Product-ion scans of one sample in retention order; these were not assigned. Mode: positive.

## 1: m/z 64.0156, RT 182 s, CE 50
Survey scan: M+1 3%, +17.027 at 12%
m/z 47.7231 | 999 / 50.1489 | 982 / 49.4038 | 979 / 47.8256 | 951 / 41.5577 | 949 / 59.0776 | 934 / 51.7207 | 913 / 52.3578 | 906 / 47.3223 | 906 / 51.4683 | 903 / 61.8997 | 901 / 53.6194 | 877 / 56.0489 | 868 / 50.1600 | 861 / 48.6635 | 860 / 46.0322 | 849 / 42.8369 | 838 / 45.6464 | 811

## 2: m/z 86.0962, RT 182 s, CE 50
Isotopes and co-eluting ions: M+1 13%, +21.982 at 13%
m/z 86.0966 | 999 / 60.7130 | 409

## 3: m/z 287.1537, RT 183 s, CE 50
m/z 180.0802 | 999 / 177.0685 | 632 / 97.0054 | 352 / 75.0461 | 206

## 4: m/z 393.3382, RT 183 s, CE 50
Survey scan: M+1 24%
m/z 322.2538 | 999 / 251.1672 | 217 / 311.3011 | 140 / 153.0873 | 136 / 222.9280 | 134

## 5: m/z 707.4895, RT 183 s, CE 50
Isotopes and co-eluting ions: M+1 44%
m/z 486.2940 | 999 / 106.1623 | 754

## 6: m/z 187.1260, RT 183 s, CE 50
m/z 119.9749 | 999 / 118.9677 | 613 / 73.0069 | 529 / 141.9832 | 471

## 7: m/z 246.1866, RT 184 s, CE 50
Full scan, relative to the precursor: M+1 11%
m/z 102.0914 | 999 / 246.1873 | 692 / 146.0993 | 586 / 71.0487 | 322

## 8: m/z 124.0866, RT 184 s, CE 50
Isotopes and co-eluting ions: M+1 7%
m/z 124.0865 | 999 / 83.0609 | 552

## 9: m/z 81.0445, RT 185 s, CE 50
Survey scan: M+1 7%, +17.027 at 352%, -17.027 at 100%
m/z 40.8683 | 999

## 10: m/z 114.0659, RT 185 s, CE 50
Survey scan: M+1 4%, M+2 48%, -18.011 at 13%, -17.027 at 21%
m/z 44.0494 | 999 / 114.0663 | 920 / 60.0444 | 180

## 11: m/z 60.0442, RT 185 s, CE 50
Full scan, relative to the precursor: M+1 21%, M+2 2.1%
m/z 60.0443 | 999 / 43.0178 | 330 / 42.0338 | 12

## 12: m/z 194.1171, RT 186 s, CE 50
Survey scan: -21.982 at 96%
m/z 135.0444 | 999 / 194.1175 | 828 / 58.0652 | 509 / 107.0491 | 327

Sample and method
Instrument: Thermo Orbitrap Exploris 240
Run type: blank
Study: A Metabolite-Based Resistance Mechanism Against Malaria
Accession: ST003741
